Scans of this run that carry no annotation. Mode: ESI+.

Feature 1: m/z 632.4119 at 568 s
strong (>30%): 632.410
medium (5-30%): 293.169 630.397 572.388 266.139 246.130 87.047 520.305 460.259 573.394 259.121 290.137 243.285 260.172 91.051 464.296 239.978 415.248 469.299 150.095 574.380 308.148

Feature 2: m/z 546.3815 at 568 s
strong (>30%): 544.356 432.239 434.247 437.210 185.077 435.252 184.068 271.237 201.075 357.199 258.130 139.076 178.126 487.346 115.036 159.018 123.122 195.096 251.130 521.373 149.134
medium (5-30%): 265.146

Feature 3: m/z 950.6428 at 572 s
strong (>30%): 288.195 286.179
medium (5-30%): 289.198 287.181 286.023 290.200
weak (<5%): 145.180 175.061 284.324 348.781 289.240 505.216 335.140 175.027 242.848 618.910 145.086 192.774 218.912 885.694 176.070 387.760

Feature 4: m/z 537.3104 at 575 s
strong (>30%): 537.310
medium (5-30%): 379.252
weak (<5%): 535.366 321.203 416.018 149.045 264.267 262.104 282.282 276.118 299.305 96.089 162.061 184.923 283.281 325.214 340.221 377.204 423.676 294.066 175.032 288.131

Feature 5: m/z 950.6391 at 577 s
strong (>30%): 288.194 289.197 286.180
medium (5-30%): 287.184 290.174
weak (<5%): 250.720 571.833 608.184 285.139 286.042 176.012 605.550 260.163 261.726 264.024 304.822 186.049 346.786 286.278 97.134 781.225 287.972

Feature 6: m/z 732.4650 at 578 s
strong (>30%): 732.462
medium (5-30%): 687.435 306.167 329.241 688.439 672.449 261.167 730.449 670.431 730.485 258.153 489.195 284.810 423.262 334.227 560.317 80.106 129.053 249.183 194.999 347.172 594.428

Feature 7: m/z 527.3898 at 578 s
strong (>30%): 527.391
medium (5-30%): 195.077 134.032 109.098 525.526 433.354 208.804 271.211 473.222 47.913 125.098 190.899 200.132 153.125 184.888 271.113 483.339 119.088 185.884 157.126 357.143 471.425

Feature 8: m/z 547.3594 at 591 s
strong (>30%): 157.083 413.266
medium (5-30%): 301.142 414.266 189.019 158.085 190.158 183.119 103.876 164.148 92.027 184.888 218.149 249.080 389.263 183.194 217.162 231.116 302.148 432.271 545.322 307.202

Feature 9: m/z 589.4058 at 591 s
strong (>30%): 199.131
medium (5-30%): 200.130 414.276 413.265 50.961 353.232 199.166 123.116 255.197 107.965 349.346 361.201 489.433 202.176 304.167 396.162 401.677 190.117 267.128 299.120 250.938 552.328

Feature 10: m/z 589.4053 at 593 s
strong (>30%): 199.130
medium (5-30%): 413.266 587.556 201.138 200.129 244.840 286.143 161.093 320.865 345.148 565.382 310.308 143.977 190.122 555.293 292.167 200.242 247.085 490.356 87.041 184.909 197.126

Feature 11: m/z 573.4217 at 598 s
strong (>30%): 573.422 349.181
medium (5-30%): 248.130 213.075 462.299 461.303 247.109 435.313 331.234 360.220 512.385 400.244 250.148 168.104 571.444 417.102 219.109 223.061 182.155 235.049 407.267 530.570

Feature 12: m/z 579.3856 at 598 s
strong (>30%): 579.388 577.403 577.392 577.374
medium (5-30%): 175.040 467.258 523.326 409.178 465.248 377.911 318.211 400.268 537.378 201.868 453.277 577.558 179.101 468.270 368.365 320.083 468.349 337.236

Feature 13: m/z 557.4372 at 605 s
strong (>30%): 557.438
medium (5-30%): 515.318 92.931 105.076 87.045
weak (<5%): 315.151 80.948 328.196 363.061 162.047 298.765 410.679 109.092 217.068 262.914 393.152 241.099 518.318 97.101 222.974 329.129 132.046

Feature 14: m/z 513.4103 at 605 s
strong (>30%): 513.409
medium (5-30%): 427.271 510.319
weak (<5%): 125.082 216.135 475.378 81.074 256.300 471.282 107.984 184.882 227.176 320.171 300.293 393.298 510.550 124.119 318.796 313.216 419.439 89.061 399.810

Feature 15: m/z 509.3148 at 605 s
strong (>30%): 509.314 507.362 168.011 256.265 198.115 346.794 224.032 304.965 226.216 371.153 255.254 457.267 175.035 197.112 260.166
medium (5-30%): 205.192 470.971 89.059 158.928 325.127 257.987 381.793

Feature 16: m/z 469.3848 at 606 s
strong (>30%): 469.385
weak (<5%): 143.034 185.922 364.218 355.192 365.098 427.321 221.090 435.870 430.305 344.812 453.306 433.354 368.346 185.889 80.948 425.293 356.079 269.182 260.766 428.295 291.172

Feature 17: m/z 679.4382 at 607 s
strong (>30%): 679.433 239.090 677.414
medium (5-30%): 567.310 193.083 619.403 260.165 565.287 219.895 225.117 151.076 219.065 240.095 297.828 676.455 117.094 175.074 313.162 610.456 249.111 676.492 677.094

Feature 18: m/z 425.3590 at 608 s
strong (>30%): 425.359
weak (<5%): 101.063 399.723 272.890 396.158 123.122 381.995 380.423 227.099 348.161 185.034 301.127 316.815 178.099 350.856 388.888 309.666 350.960 423.230 367.111 409.291 297.866

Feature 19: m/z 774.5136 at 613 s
strong (>30%): 774.512
medium (5-30%): 772.495 772.019 352.171 712.475 714.491 715.493 306.169
weak (<5%): 334.163 394.232 233.169 288.157 314.284 771.515 362.033 716.499 307.170 217.110 718.440 247.161 286.148 260.161

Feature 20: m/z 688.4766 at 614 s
strong (>30%): 688.473
medium (5-30%): 686.451 685.440 308.149 631.407 516.339 269.099 628.448 629.457 577.346 685.530 251.096 580.337 288.128 262.145 551.507 199.831
weak (<5%): 249.116 632.459 306.129 225.108 195.811

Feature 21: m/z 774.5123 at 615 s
strong (>30%): 774.513
medium (5-30%): 714.488 772.500 352.174 712.478 660.367 334.167 260.161 288.170 655.457 270.149
weak (<5%): 715.493 771.005 408.232 272.159 770.495 278.993 388.218 122.031 146.929 295.120 476.324

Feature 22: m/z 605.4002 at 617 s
strong (>30%): 605.400
medium (5-30%): 603.404 495.262 551.323 493.282 322.161 297.201 589.502 304.983 495.332 559.377 335.275 162.084 322.038 439.213 163.115 170.909 181.118 191.119 248.133 270.953 304.157

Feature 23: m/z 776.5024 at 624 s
strong (>30%): 260.165
medium (5-30%): 261.168 774.514 258.149 137.104 258.191 213.252 773.506
weak (<5%): 124.858 103.105 175.132 252.183 234.897 471.007 115.077 135.002 515.418 691.667 207.938 216.916 226.880 261.203

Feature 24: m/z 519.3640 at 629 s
strong (>30%): 519.365 407.234
medium (5-30%): 408.241 459.408 516.354 517.288 260.163 295.117 516.437 477.312 189.164 216.919 334.357 471.325 477.356 130.157 107.038 132.099 363.166 462.331 181.120 162.046

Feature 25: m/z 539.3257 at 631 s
strong (>30%): 282.279 281.294
medium (5-30%): 299.304 283.284 184.888 300.306 537.408 371.157 157.091 210.927 453.302 236.065 281.172 539.321 234.805 284.293 476.385 310.306 256.883 433.321 311.299 220.211

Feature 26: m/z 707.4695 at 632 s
strong (>30%): 707.472
medium (5-30%): 705.447 704.473 704.973 140.080 607.383 175.064 663.456 243.949 705.806 336.185 505.791 177.129 312.221 174.961 176.065 355.137 115.070 705.954 447.336 242.142 157.121

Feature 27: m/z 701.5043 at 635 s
strong (>30%): 701.503
medium (5-30%): 589.386 260.165 563.506 119.082 99.083 699.957 698.948 698.990 681.471 683.958 175.037 505.329 78.969 301.900 352.798 313.153 348.172 688.521 407.041 159.136 176.066

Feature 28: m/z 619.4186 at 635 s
strong (>30%): 619.413
medium (5-30%): 559.512 617.444 507.288 162.998 617.429 548.558 195.102 456.239 617.580 221.143 463.229 508.307 325.263 560.434 427.275 468.201 560.509 245.002 355.735 515.329 562.440

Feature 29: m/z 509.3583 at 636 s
strong (>30%): 509.360
medium (5-30%): 184.890 120.992 397.234 507.339 301.134 312.889 274.182 395.000 481.775 448.966 175.031 176.065 135.005 467.331 171.891 284.968 285.109 408.780 146.902 398.240 233.145

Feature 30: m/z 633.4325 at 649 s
strong (>30%): 633.436
medium (5-30%): 521.307 226.950 176.066 631.399 523.309 534.230 175.035 190.899 255.153 203.130 272.198 158.965 522.310 631.471 79.891 461.294 602.243 145.106 470.006 587.918 262.142

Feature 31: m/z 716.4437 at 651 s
strong (>30%): 716.443
medium (5-30%): 194.999 261.172 118.969 175.030 216.928 573.042 390.225 696.117 655.019 482.985 320.184 660.379 121.066 647.490 386.074 184.884 513.222 678.999 522.941 497.301 582.301

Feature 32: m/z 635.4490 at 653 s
strong (>30%): 635.448 633.433
medium (5-30%): 523.325 521.310 579.384 352.840 633.365 132.987 524.326 467.205 632.590 216.925 226.951 87.049 522.308
weak (<5%): 203.132 565.922 198.082 268.185 411.195 154.981 397.449

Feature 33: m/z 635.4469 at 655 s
strong (>30%): 635.448 633.436 523.321
medium (5-30%): 521.308 524.325 158.961 409.181 411.198 409.407 522.303 296.988 233.919 465.174 133.095
weak (<5%): 446.349 443.033 632.400 140.141 181.964 497.283 91.976 145.098

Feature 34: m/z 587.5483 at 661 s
strong (>30%): 587.550
medium (5-30%): 90.980 584.515 216.928 459.328 328.258 82.947 585.549 340.945 193.197 346.780 555.586 190.024 468.324 415.399 96.931 158.969 319.877 521.207 585.507 215.073 162.046

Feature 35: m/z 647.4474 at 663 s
strong (>30%): 647.445 286.143
medium (5-30%): 229.071 406.229 535.328 211.060 176.072 378.230 322.169 462.286 416.283 490.342 107.963 536.336 191.122 163.154 452.279 278.967 379.230 322.217 645.394 170.020

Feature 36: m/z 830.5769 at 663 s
strong (>30%): 830.577
medium (5-30%): 226.949 87.041 553.388 828.550 560.220 203.139 316.155 562.999 352.796 498.039 239.096 315.141 334.744 564.632 562.004 555.421 200.949 556.875 655.387 295.128 320.856

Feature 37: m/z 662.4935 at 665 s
strong (>30%): 662.491
medium (5-30%): 295.195 320.868 343.772 420.316 300.031 421.313 550.370 388.855 659.525 477.329 297.214 302.830 478.316 90.975 160.040 281.898 420.237 433.300 495.270 472.270 524.373

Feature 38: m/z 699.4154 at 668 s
strong (>30%): 699.415
medium (5-30%): 645.367 589.308 158.960 590.304 260.166 377.127 201.126 368.228 510.613 187.076 262.180 587.860 649.404 285.828 451.273 515.314 661.443 149.127 317.194 135.007 176.066

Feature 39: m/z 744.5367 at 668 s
strong (>30%): 744.543 742.515
medium (5-30%): 633.422 251.089 176.065 645.369 632.430 631.380 408.909 636.415 200.949 702.390 229.150 243.024 288.195 229.071 235.906 164.008 589.320 701.408 184.891 324.143

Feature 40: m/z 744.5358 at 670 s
strong (>30%): 744.541 742.529
medium (5-30%): 702.426 632.412 700.421 589.300 520.285 371.822 646.370 233.962 216.913 223.098 251.085 176.064 162.048 253.068 378.823 341.054 443.155 502.305 572.942 712.455

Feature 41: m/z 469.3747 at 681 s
strong (>30%): 467.356 212.250 176.066 343.009 288.173 95.086 287.170 211.186 219.930 90.979 103.123 304.967 426.457 469.369 253.143 370.121 385.038 200.945 311.112 466.415 427.291 284.812

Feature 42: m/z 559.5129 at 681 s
strong (>30%): 559.512
medium (5-30%): 515.323 226.946 449.285 300.189 167.033 557.284 499.096 280.987 429.286 557.437 285.131 192.114 299.125 387.915 158.962 176.070 315.182 125.024 308.812 337.166 501.992

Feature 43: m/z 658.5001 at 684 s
strong (>30%): 658.500 656.485
medium (5-30%): 546.374 544.363 477.323 225.076 226.949 432.234 274.143 478.313 338.969 296.092 258.115 316.862 177.116 656.423 107.085 216.033 385.177 487.456 593.024 544.470

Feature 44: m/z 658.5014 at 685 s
strong (>30%): 658.502 656.488
medium (5-30%): 544.359 546.375 547.380 545.363 225.075 226.952 434.253
weak (<5%): 549.330 548.399 100.076 189.074 200.946 440.394 601.447 249.074 284.918 371.171 452.973 163.032 259.116

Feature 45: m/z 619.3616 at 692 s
strong (>30%): 619.365
medium (5-30%): 90.978 206.900 287.981 96.921 133.085 207.968 140.982 407.100 566.884 617.415 122.985 483.359 352.804 319.147 363.113 329.265 336.950 449.044 585.407 124.116 162.995

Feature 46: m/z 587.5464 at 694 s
strong (>30%): 587.548
medium (5-30%): 216.919 337.958 176.063 249.949 386.984 200.954 338.946 158.966 584.380 150.834 545.425 441.290 210.136 247.245 213.013 213.094 256.905 314.082 392.762 583.875 211.964

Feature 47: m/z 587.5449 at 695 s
strong (>30%): 587.546
medium (5-30%): 80.953 148.930 319.968 226.965 275.913 335.183 473.312 307.197 515.999 121.094 565.381 176.070 158.963 175.027 192.914 216.918 308.299 521.377 263.195 469.389 264.318

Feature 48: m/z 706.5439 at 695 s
strong (>30%): 260.163
medium (5-30%): 706.535 261.173 258.149 218.914 594.413 186.071 226.944 344.174 669.424 441.327 249.130 446.983 354.237 504.950 294.943 412.994 629.003 328.941 351.041 372.278 515.335

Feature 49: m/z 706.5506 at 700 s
strong (>30%): 260.164
medium (5-30%): 261.167 703.428 226.950 212.023 218.063 219.171 262.909 641.531 448.356 702.484 308.953 607.404 218.915 295.073 200.953 301.145 137.034 333.040 198.959 270.970 384.888

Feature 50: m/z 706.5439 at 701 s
strong (>30%): 260.162 261.167
medium (5-30%): 262.166 702.410 260.082 146.048 704.434 628.006 334.128 433.974 301.199 258.155 288.127 658.599 177.158 193.105 594.397 172.025 226.952 704.506 171.791 494.361

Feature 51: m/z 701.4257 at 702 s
strong (>30%): 701.426
medium (5-30%): 698.443 260.157 698.971 226.955 582.994 58.085 175.031 575.416 698.570 178.058 362.941 318.163 394.744 347.036 337.234 463.291 621.515 681.951 477.315 150.072 699.469

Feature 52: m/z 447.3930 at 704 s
strong (>30%): 445.237 399.227
medium (5-30%): 445.297 400.235 268.992 445.417 82.989 341.198 405.410 311.186 444.356 353.238 378.328 444.448 430.433 389.255 445.446 333.159 440.192 445.748

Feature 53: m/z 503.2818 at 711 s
strong (>30%): 503.281
medium (5-30%): 457.276 411.312 316.964 458.299 207.127 306.189 162.053 456.448 233.157 486.469 241.104 455.366 501.339 473.344 501.517 460.944 230.992 176.068 399.231 457.455 411.272

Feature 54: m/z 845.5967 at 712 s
strong (>30%): 260.164 261.163
medium (5-30%): 844.080 843.593 843.393 354.239 843.691 262.173 260.128 619.386 314.196 394.839 774.138 388.152 269.993 319.924 514.806 587.443 175.136 215.155 490.028 789.010

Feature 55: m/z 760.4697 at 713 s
strong (>30%): 760.469
medium (5-30%): 757.559 758.584 226.951 314.209 757.602 329.144 392.877 488.968 597.001 220.958 250.875 758.018 295.196 355.089 758.716 117.090 651.453 678.938 394.262 216.922 218.931

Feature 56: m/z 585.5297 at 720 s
strong (>30%): 585.530 474.309
medium (5-30%): 226.948 530.372 257.151 418.239 162.051 265.039 567.530 560.364 515.846 316.171 475.314 233.916 106.950 107.965 176.069 252.878 282.256 158.966 199.132 532.371

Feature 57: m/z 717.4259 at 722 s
strong (>30%): 497.277 498.279
medium (5-30%): 717.422 216.919 699.319 394.248 148.850 583.399 226.951 445.245 437.215 672.456 346.038 252.874 274.880 453.318 176.067 211.094 311.000 432.270 151.112 286.059

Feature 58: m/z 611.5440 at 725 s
strong (>30%): 611.547
medium (5-30%): 226.950 336.923 175.031 407.103 268.948 212.978 546.003 134.998 134.020 166.091 288.903 284.807 176.064 200.956 572.221 309.011 504.841 87.980 208.889 564.532 609.521

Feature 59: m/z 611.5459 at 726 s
strong (>30%): 611.548
medium (5-30%): 609.323 551.518 175.031 198.087 218.932 242.931 588.377 438.970 226.957 371.246 391.230 134.020 441.210 200.951 559.850 177.961 272.837 352.070 310.309 98.919 132.101

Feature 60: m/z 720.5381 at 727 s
strong (>30%): 720.540 497.280 608.416
medium (5-30%): 158.964 216.920 226.947 157.101 498.280 87.046 487.832 312.037 177.148 528.797 502.384 546.483 200.134 240.123 148.959 686.446 395.240 437.185 306.139

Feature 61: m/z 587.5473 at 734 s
strong (>30%): 587.548 585.530 216.926 226.951
medium (5-30%): 585.435 135.003 86.100 235.171 160.039 380.253 584.380 90.924 189.047 314.985 349.297 457.332 531.444 82.947 385.001 517.310 171.115 283.092

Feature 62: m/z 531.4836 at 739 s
strong (>30%): 531.484 90.977
medium (5-30%): 158.964 226.949 200.950 227.950 401.004 184.982 165.053 176.067 116.066 272.998 161.025 297.005 454.055 517.359 191.014 197.078 134.025 487.319 333.275 528.542

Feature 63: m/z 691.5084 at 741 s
strong (>30%): 691.512 689.496 226.951
medium (5-30%): 216.920 577.371 580.398 176.067 352.907 689.579 286.187 157.164 576.020 158.981 586.992 142.925 321.860 567.303 578.388 583.866 90.973 272.047 579.383

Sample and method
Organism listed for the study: Homo sapiens
MS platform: maXis
Preparation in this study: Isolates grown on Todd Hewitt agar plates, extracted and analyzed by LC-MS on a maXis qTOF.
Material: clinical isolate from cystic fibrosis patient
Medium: Todd Hewitt agar
Project: CF Strains Todd Hewitt Agar
